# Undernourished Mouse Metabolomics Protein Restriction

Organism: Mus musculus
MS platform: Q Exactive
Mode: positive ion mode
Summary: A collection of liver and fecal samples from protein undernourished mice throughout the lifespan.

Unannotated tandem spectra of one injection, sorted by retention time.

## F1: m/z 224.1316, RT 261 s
[58.066, 144]
[60.082, 74]
[77.040, 35]
[79.055, 253]
[91.056, 221]
[93.071, 708]
[95.050, 58]
[119.051, 74]
[121.067, 212]
[141.961, 38]
[155.977, 41]
[165.057, 355]
[224.131, 999]

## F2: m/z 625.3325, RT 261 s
[70.066, 139]
[74.061, 84]
[86.098, 130]
[95.963, 54]
[120.083, 100]
[136.078, 386]
[152.072, 74]
[164.073, 310]
[166.088, 70]
[180.104, 111]
[210.807, 76]
[211.126, 413]
[212.134, 118]
[225.143, 307]
[236.811, 71]
[271.147, 79]
[283.149, 177]
[285.136, 67]
[285.162, 309]
[291.798, 63]
[312.117, 67]
[319.169, 159]
[325.159, 150]
[331.170, 114]
[343.133, 94]
[343.170, 973]
[344.179, 581]
[345.181, 122]
[416.224, 84]
[428.225, 129]
[500.249, 91]
[501.256, 155]
[504.727, 96]
[625.331, 999]

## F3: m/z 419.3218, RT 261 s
[57.071, 524]
[71.087, 999]
[85.102, 507]
[120.083, 46]
[121.030, 41]
[127.149, 65]
[149.025, 776]

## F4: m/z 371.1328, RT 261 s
[106.067, 94]
[148.078, 224]
[166.089, 999]
[291.174, 131]

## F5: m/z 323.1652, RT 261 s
[96.082, 59]
[124.078, 508]
[136.078, 527]
[164.073, 999]
[182.084, 872]

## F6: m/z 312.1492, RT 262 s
[96.082, 96]
[110.061, 66]
[124.077, 999]
[138.093, 190]
[166.089, 216]
[206.120, 46]
[234.115, 79]
[248.132, 42]
[276.127, 93]
[294.138, 233]
[312.148, 166]

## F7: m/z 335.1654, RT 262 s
[67.055, 55]
[94.066, 44]
[109.067, 60]
[122.062, 112]
[126.093, 806]
[136.078, 521]
[150.057, 43]
[164.073, 999]
[182.084, 722]
[233.095, 116]

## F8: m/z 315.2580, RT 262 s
[55.055, 143]
[57.071, 78]
[67.055, 96]
[69.071, 297]
[79.055, 121]
[81.071, 267]
[83.050, 73]
[93.071, 265]
[95.087, 165]
[97.066, 105]
[97.103, 248]
[107.087, 92]
[111.119, 64]
[121.103, 451]
[131.088, 73]
[133.067, 247]
[139.114, 548]
[149.098, 125]
[159.094, 117]
[184.089, 157]
[185.120, 153]
[203.130, 999]
[250.824, 61]
[259.193, 401]
[283.085, 65]

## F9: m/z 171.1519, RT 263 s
[55.055, 226]
[72.045, 999]
[72.082, 41]
[74.025, 40]
[83.087, 353]
[89.072, 859]
[89.941, 103]
[93.071, 49]
[100.114, 87]
[111.082, 145]
[125.098, 79]
[130.968, 57]
[148.979, 84]
[171.152, 922]

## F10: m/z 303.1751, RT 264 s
[96.082, 80]
[120.083, 86]
[121.090, 71]
[124.078, 286]
[138.093, 101]
[180.104, 999]
[229.137, 61]
[243.117, 100]
[257.132, 209]
[285.127, 365]
[303.174, 78]

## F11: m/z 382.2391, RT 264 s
[124.078, 123]
[136.078, 365]
[164.073, 980]
[182.084, 999]

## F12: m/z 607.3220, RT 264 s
[86.098, 67]
[120.083, 78]
[136.078, 244]
[164.073, 130]
[210.118, 44]
[211.126, 101]
[225.142, 81]
[269.132, 61]
[274.183, 44]
[297.127, 50]
[343.170, 999]
[391.286, 44]
[574.111, 49]
[607.322, 236]

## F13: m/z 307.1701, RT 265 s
[96.082, 82]
[124.077, 618]
[126.093, 70]
[136.078, 545]
[138.093, 396]
[152.073, 116]
[164.073, 999]
[166.089, 235]
[182.084, 338]
[184.099, 157]

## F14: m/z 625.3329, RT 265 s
[70.066, 50]
[74.061, 76]
[86.097, 71]
[88.077, 45]
[99.886, 45]
[108.082, 47]
[120.082, 74]
[136.078, 358]
[154.988, 45]
[164.073, 348]
[166.088, 88]
[169.134, 46]
[180.105, 149]
[201.760, 45]
[211.126, 322]
[212.134, 92]
[223.908, 46]
[225.142, 323]
[269.132, 65]
[271.148, 95]
[283.147, 183]
[285.164, 197]
[299.180, 61]
[325.159, 90]
[331.169, 141]
[343.169, 999]
[344.178, 504]
[428.225, 165]
[500.246, 103]
[501.252, 180]
[615.414, 52]
[625.331, 939]

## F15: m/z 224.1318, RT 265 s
[58.066, 145]
[60.082, 72]
[77.040, 42]
[79.055, 214]
[91.056, 197]
[93.071, 733]
[95.050, 34]
[113.965, 44]
[119.051, 82]
[121.067, 211]
[155.977, 37]
[165.057, 362]
[224.131, 999]

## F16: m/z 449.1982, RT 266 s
[73.029, 52]
[101.025, 53]
[120.082, 53]
[124.077, 117]
[162.094, 197]
[174.094, 60]
[180.105, 73]
[188.110, 48]
[206.084, 64]
[216.105, 390]
[244.100, 151]
[262.111, 188]
[290.106, 168]
[308.117, 999]

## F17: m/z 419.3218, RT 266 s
[57.071, 445]
[71.087, 999]
[85.102, 559]
[124.077, 47]
[127.150, 45]
[149.025, 857]
[210.115, 44]

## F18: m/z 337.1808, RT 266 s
[124.078, 149]
[136.078, 559]
[164.073, 999]
[182.084, 863]

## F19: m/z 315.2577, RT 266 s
[52.911, 42]
[55.055, 117]
[57.071, 69]
[67.055, 112]
[69.071, 329]
[79.055, 161]
[81.071, 282]
[83.050, 73]
[93.071, 324]
[95.087, 141]
[97.066, 155]
[97.103, 187]
[97.113, 54]
[107.087, 114]
[121.103, 633]
[131.088, 98]
[139.114, 811]
[157.123, 60]
[185.120, 159]
[203.131, 999]
[259.193, 366]
[275.027, 65]
[301.851, 55]

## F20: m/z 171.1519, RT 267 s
[55.055, 237]
[72.045, 999]
[83.087, 327]
[89.072, 916]
[89.941, 106]
[93.071, 40]
[111.082, 85]
[125.098, 47]
[130.968, 56]
[148.979, 93]
[171.151, 939]

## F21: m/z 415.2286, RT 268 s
[72.082, 999]
[86.098, 114]
[107.051, 589]
[137.062, 801]
[149.062, 94]
[179.073, 91]
[220.136, 565]
[237.162, 301]
[250.147, 374]
[267.174, 271]
[415.229, 533]

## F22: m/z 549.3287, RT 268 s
[55.055, 96]
[67.055, 84]
[81.071, 145]
[93.071, 138]
[95.087, 205]
[105.071, 117]
[107.087, 77]
[119.088, 135]
[121.103, 87]
[126.024, 999]
[133.103, 89]
[143.087, 123]
[145.103, 136]
[155.088, 78]
[157.103, 259]
[159.119, 155]
[169.103, 133]
[171.119, 88]
[183.120, 195]
[185.136, 98]
[197.135, 128]
[199.151, 129]
[208.066, 121]
[209.135, 250]
[211.151, 122]
[223.151, 114]
[225.167, 113]
[227.146, 153]
[235.151, 170]
[253.163, 90]
[317.230, 248]
[335.241, 458]
[460.257, 569]
[478.269, 790]
[496.280, 517]
[514.291, 98]

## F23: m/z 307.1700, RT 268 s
[96.082, 54]
[124.077, 691]
[126.093, 93]
[136.078, 555]
[138.093, 374]
[152.073, 94]
[164.073, 999]
[166.089, 237]
[182.084, 377]
[184.099, 148]

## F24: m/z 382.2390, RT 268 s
[124.078, 125]
[136.078, 347]
[164.073, 900]
[168.104, 57]
[182.084, 999]

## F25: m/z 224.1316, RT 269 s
[58.066, 152]
[60.082, 87]
[71.050, 63]
[73.066, 99]
[77.040, 45]
[79.055, 236]
[91.055, 201]
[93.071, 798]
[95.050, 65]
[103.056, 38]
[113.965, 63]
[119.051, 72]
[121.067, 207]
[126.024, 78]
[155.977, 68]
[165.057, 370]
[224.131, 999]

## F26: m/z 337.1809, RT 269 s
[124.077, 228]
[136.078, 570]
[164.073, 999]
[182.084, 904]
[281.154, 82]

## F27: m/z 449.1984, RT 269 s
[55.019, 43]
[120.083, 49]
[124.078, 119]
[162.094, 162]
[174.094, 44]
[180.104, 76]
[188.109, 44]
[216.105, 326]
[244.100, 159]
[262.111, 174]
[290.106, 152]
[308.117, 999]

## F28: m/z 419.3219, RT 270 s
[57.071, 463]
[71.087, 999]
[85.102, 477]
[120.083, 45]
[124.078, 57]
[127.150, 49]
[149.025, 736]
[210.114, 55]

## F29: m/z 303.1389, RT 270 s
[96.082, 41]
[120.082, 93]
[121.091, 66]
[124.078, 305]
[137.062, 40]
[138.093, 109]
[180.104, 999]
[201.141, 52]
[228.093, 44]
[229.137, 291]
[257.132, 795]
[285.127, 139]
[303.138, 209]

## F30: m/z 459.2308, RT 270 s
[97.041, 40]
[124.077, 213]
[138.094, 73]
[139.052, 44]
[157.063, 96]
[180.104, 999]
[244.100, 41]
[303.175, 555]

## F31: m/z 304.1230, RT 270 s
[81.071, 46]
[83.050, 46]
[94.066, 43]
[108.082, 55]
[113.061, 168]
[120.082, 41]
[122.062, 89]
[124.078, 208]
[136.077, 110]
[138.094, 156]
[150.093, 41]
[164.073, 408]
[174.093, 47]
[180.104, 639]
[181.108, 233]
[202.089, 72]
[202.125, 83]
[216.103, 86]
[229.137, 77]
[230.120, 250]
[230.140, 77]
[257.132, 213]
[258.115, 999]
[258.136, 221]
[286.107, 168]
[304.121, 999]

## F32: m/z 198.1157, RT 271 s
[96.082, 52]
[110.062, 56]
[124.077, 999]
[138.093, 189]
[166.089, 80]
[198.115, 280]

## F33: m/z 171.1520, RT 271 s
[55.055, 282]
[69.071, 47]
[72.045, 987]
[83.087, 374]
[89.072, 990]
[89.941, 55]
[100.113, 47]
[111.082, 110]
[130.968, 73]
[148.979, 76]
[171.152, 999]

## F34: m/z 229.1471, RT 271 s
[55.019, 81]
[55.055, 60]
[67.055, 185]
[69.071, 79]
[79.055, 131]
[81.071, 561]
[83.050, 56]
[83.087, 48]
[91.055, 263]
[93.071, 74]
[95.050, 70]
[95.087, 111]
[97.066, 88]
[105.071, 303]
[107.087, 108]
[109.066, 175]
[113.061, 46]
[119.087, 239]
[121.103, 141]
[123.082, 39]
[123.119, 229]
[124.078, 71]
[125.081, 70]
[129.071, 78]
[131.088, 46]
[133.103, 101]
[147.119, 859]
[157.103, 253]
[165.115, 43]
[165.130, 282]
[175.114, 209]
[193.108, 67]
[193.125, 69]
[211.118, 93]
[211.136, 57]
[229.147, 999]

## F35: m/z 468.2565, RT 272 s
[108.082, 45]
[120.082, 43]
[121.090, 61]
[211.126, 234]
[212.134, 131]
[225.141, 140]
[269.132, 101]
[270.140, 106]
[271.148, 112]
[283.148, 54]
[285.163, 470]
[343.169, 188]
[344.177, 999]
[468.255, 799]

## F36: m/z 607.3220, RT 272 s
[86.098, 168]
[97.852, 49]
[136.078, 254]
[164.073, 171]
[180.105, 82]
[206.084, 43]
[211.126, 103]
[225.141, 68]
[269.132, 68]
[283.147, 52]
[285.127, 64]
[343.169, 999]
[343.209, 82]
[465.232, 76]
[466.239, 72]
[589.308, 77]
[607.319, 256]

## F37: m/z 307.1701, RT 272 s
[96.082, 43]
[124.077, 480]
[126.093, 65]
[136.078, 562]
[138.093, 403]
[152.073, 122]
[164.073, 999]
[166.089, 161]
[182.084, 301]
[184.099, 106]
[289.153, 54]
[307.169, 48]

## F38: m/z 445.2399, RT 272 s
[72.082, 645]
[137.062, 999]
[179.073, 147]
[250.147, 563]
[267.174, 400]
[445.239, 269]

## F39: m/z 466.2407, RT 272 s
[67.055, 40]
[70.066, 58]
[124.078, 53]
[136.077, 72]
[164.073, 55]
[211.127, 190]
[212.133, 120]
[225.142, 94]
[269.132, 98]
[270.139, 79]
[271.146, 101]
[275.205, 42]
[285.164, 359]
[343.170, 170]
[344.178, 999]
[397.376, 41]
[466.241, 509]

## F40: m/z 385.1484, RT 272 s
[120.082, 61]
[121.090, 40]
[124.077, 258]
[138.093, 84]
[180.104, 999]
[303.174, 330]
